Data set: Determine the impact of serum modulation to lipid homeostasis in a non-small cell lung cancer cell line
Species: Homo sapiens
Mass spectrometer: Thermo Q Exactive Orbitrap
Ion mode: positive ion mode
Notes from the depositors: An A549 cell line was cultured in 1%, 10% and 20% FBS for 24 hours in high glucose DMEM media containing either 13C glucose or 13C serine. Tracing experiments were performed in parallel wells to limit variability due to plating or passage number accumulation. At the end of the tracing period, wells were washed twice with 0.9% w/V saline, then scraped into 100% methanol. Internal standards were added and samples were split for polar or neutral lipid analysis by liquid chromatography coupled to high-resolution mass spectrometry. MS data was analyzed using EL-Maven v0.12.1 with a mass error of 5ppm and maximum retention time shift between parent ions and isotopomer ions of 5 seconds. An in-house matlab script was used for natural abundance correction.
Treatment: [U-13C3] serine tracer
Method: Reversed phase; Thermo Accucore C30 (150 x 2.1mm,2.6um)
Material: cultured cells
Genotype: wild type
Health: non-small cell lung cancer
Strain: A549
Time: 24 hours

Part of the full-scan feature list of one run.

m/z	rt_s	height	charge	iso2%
918.841	1450	2.6e5	-	-
940.777	1450	1.9e5	1	-
991.850	1450	8.9e4	-	-
841.727	1451	3.3e5	-	-
1276.351	1451	2.1e5	2	-
578.437	1451	7.9e4	-	-
557.408	1451	9.5e4	-	-
932.806	1451	8.8e4	-	-
537.488	1451	8.0e4	-	-
964.831	1452	2.0e5	1	-
842.728	1452	1.9e5	-	-
958.821	1452	1.2e5	1	-
839.781	1452	9.9e4	-	-
746.520	1452	8.9e4	-	-
482.153	1452	8.8e4	-	-
894.791	1452	8.4e4	-	-
929.755	1453	6.1e5	1	-
575.257	1453	8.0e4	-	-
945.729	1454	2.0e5	1	-
982.821	1454	2.0e5	1	-
1314.312	1454	8.5e4	-	-
866.811	1455	5.0e5	-	-
888.746	1455	4.8e5	1	23
896.851	1455	4.4e5	1	-
594.550	1455	4.0e5	1	-
815.710	1455	2.1e5	1	-
871.766	1455	8.4e4	-	-
871.829	1455	7.8e4	-	-
806.759	1455	1.3e5	-	-
1054.877	1455	7.8e4	-	-
1007.869	1455	7.7e4	-	-
906.790	1456	2.6e5	1	-
780.743	1456	2.1e5	1	-
491.374	1457	9.0e4	-	-
716.618	1458	1.9e5	1	-
908.804	1458	1.1e5	-	-
754.727	1458	9.5e4	-	-
880.775	1459	1.9e5	1	-
721.576	1459	1.0e5	-	-
411.093	1459	9.7e4	-	-
419.315	1459	9.4e4	-	-
1313.361	1459	7.8e4	-	-
1316.860	1460	2.6e5	1	-
384.193	1460	8.2e4	-	-
1313.861	1461	2.2e5	2	-
1317.359	1461	1.7e5	-	-
1009.818	1463	9.1e4	-	-
1164.286	1464	8.1e4	-	-
579.514	1464	7.8e4	-	-
940.831	1465	2.3e5	-	-
337.074	1465	8.8e4	-	-
355.368	1465	8.0e4	-	-
915.819	1465	2.9e5	1	-
551.482	1465	1.1e5	-	-
587.310	1465	9.4e4	-	-
998.287	1465	7.8e4	-	-
923.745	1466	5.9e5	1	28
983.802	1466	2.2e5	1	34
981.856	1466	1.5e5	-	-
253.194	1466	8.1e4	-	-
914.816	1467	4.2e5	-	-
957.787	1467	3.1e5	1	-
931.770	1467	2.3e5	-	-
955.838	1467	2.2e5	-	-
1041.865	1467	1.4e5	1	-
303.195	1467	7.9e4	-	-
623.310	1468	2.3e5	-	-
590.228	1468	1.1e5	-	-
391.283	1468	9.9e4	-	-
483.459	1468	8.8e4	-	-
974.764	1468	8.4e4	-	-
613.162	1468	8.2e4	-	-
610.595	1468	7.8e4	-	-
934.820	1468	2.5e5	-	-
703.213	1468	2.1e5	-	-
907.844	1468	1.9e5	-	-
1029.866	1468	1.1e5	-	-
932.775	1469	1.8e5	-	-
960.894	1469	1.4e5	-	-
344.225	1469	1.3e5	-	-
985.839	1469	1.0e5	-	-
848.516	1469	9.9e4	-	-
1058.293	1469	9.8e4	-	-
460.275	1469	8.8e4	-	-
644.492	1469	8.5e4	-	-
1015.849	1469	3.6e5	1	32
764.572	1469	1.6e5	-	-
520.395	1469	1.2e5	-	-
360.362	1469	1.1e5	-	-
935.824	1470	1.8e5	-	-
612.163	1470	1.6e5	-	-
939.715	1470	1.5e5	-	-
924.269	1470	1.2e5	1	81
516.292	1470	1.0e5	-	-
918.827	1470	9.9e4	-	-
526.500	1470	9.8e4	-	-
596.290	1470	9.3e4	-	-
465.127	1470	8.0e4	-	-
629.194	1470	2.8e5	-	-
984.836	1470	1.6e5	-	-
966.846	1470	1.5e5	1	-
850.251	1470	1.3e5	1	-
966.733	1470	1.0e5	-	-
586.336	1470	9.5e4	-	-
961.897	1470	7.9e4	-	-
716.436	1470	7.7e4	-	-
906.837	1471	4.2e5	-	-
1350.371	1471	2.1e5	2	-
1010.894	1471	1.7e5	1	-
908.234	1471	1.6e5	-	-
940.718	1471	1.6e5	-	-
588.316	1471	1.3e5	-	-
1314.314	1471	1.2e5	-	-
1132.313	1471	1.2e5	-	-
299.079	1471	9.5e4	-	-
1292.312	1471	9.0e4	-	-
730.582	1472	3.3e5	1	-
332.119	1472	1.1e5	-	-
778.229	1472	1.0e5	-	-
910.256	1472	1.0e5	-	-
563.540	1472	9.9e4	-	-
369.428	1472	8.7e4	-	-
528.373	1472	8.5e4	-	-
913.760	1472	3.4e5	-	-
630.331	1472	1.9e5	-	-
964.828	1472	1.6e5	1	-
730.530	1472	1.6e5	-	-
911.814	1472	1.5e5	-	-
575.501	1472	1.4e5	-	-
1031.880	1472	1.3e5	-	-
849.633	1472	1.1e5	-	-
788.573	1472	9.7e4	-	-
482.153	1472	9.4e4	-	-
892.540	1472	8.8e4	-	-
251.149	1472	8.4e4	-	-
600.431	1472	8.2e4	-	-
989.833	1473	4.0e5	1	31
542.390	1473	9.9e4	-	-
652.186	1473	8.5e4	-	-
984.877	1473	3.7e5	1	27
716.617	1473	2.3e5	1	-
913.697	1473	1.9e5	1	-
896.295	1473	1.1e5	-	-
539.521	1473	8.5e4	-	-
910.811	1474	5.2e5	-	-
1030.876	1474	1.7e5	-	-
934.789	1474	1.7e5	-	-
941.834	1474	1.5e5	-	-
934.878	1474	1.4e5	1	-
550.490	1474	1.1e5	-	-
497.259	1474	1.1e5	-	-
936.832	1474	9.0e4	-	-
998.287	1474	8.6e4	-	-
941.719	1474	8.2e4	-	-
856.774	1474	2.6e5	1	-
605.550	1474	2.1e5	1	-
914.764	1474	1.9e5	1	-
804.488	1474	1.1e5	-	-
906.671	1474	9.7e4	-	-
686.181	1474	9.3e4	-	-
881.828	1474	8.4e4	-	-
642.323	1475	3.1e5	-	-
848.630	1475	1.8e5	-	-
733.549	1475	1.6e5	-	-
269.069	1475	1.1e5	-	-
549.487	1476	2.7e5	-	-
777.232	1476	1.4e5	-	-
852.248	1476	9.1e4	-	-
763.414	1476	9.0e4	-	-
673.491	1476	8.1e4	-	-
958.862	1476	2.9e5	1	-
903.720	1476	1.3e5	1	-
938.816	1476	9.8e4	-	-
718.384	1476	8.0e4	-	-
597.222	1476	8.0e4	-	-
596.379	1476	7.7e4	-	-
887.744	1477	4.3e5	1	25
880.823	1477	2.3e5	-	-
579.534	1477	2.1e5	1	-
963.819	1477	1.9e5	-	-
537.524	1477	1.7e5	-	-
523.471	1477	1.5e5	-	-
984.275	1477	8.4e4	-	-
892.817	1478	1.3e5	-	-
958.790	1478	1.2e5	-	-
369.351	1480	2.3e5	1	-
832.774	1480	1.2e5	1	-
1387.879	1480	2.8e5	2	-
957.787	1480	1.7e5	-	-
1387.379	1480	9.1e4	-	-
688.602	1481	5.6e5	1	17
693.557	1482	1.0e5	-	-
453.238	1484	8.0e4	-	-
708.510	1484	8.6e4	-	-
806.760	1485	9.9e4	1	-
933.786	1487	2.2e5	-	-
1004.863	1490	2.9e5	-	-
911.825	1490	3.9e5	-	-
915.777	1490	1.2e5	1	-
921.787	1490	1.1e5	1	-
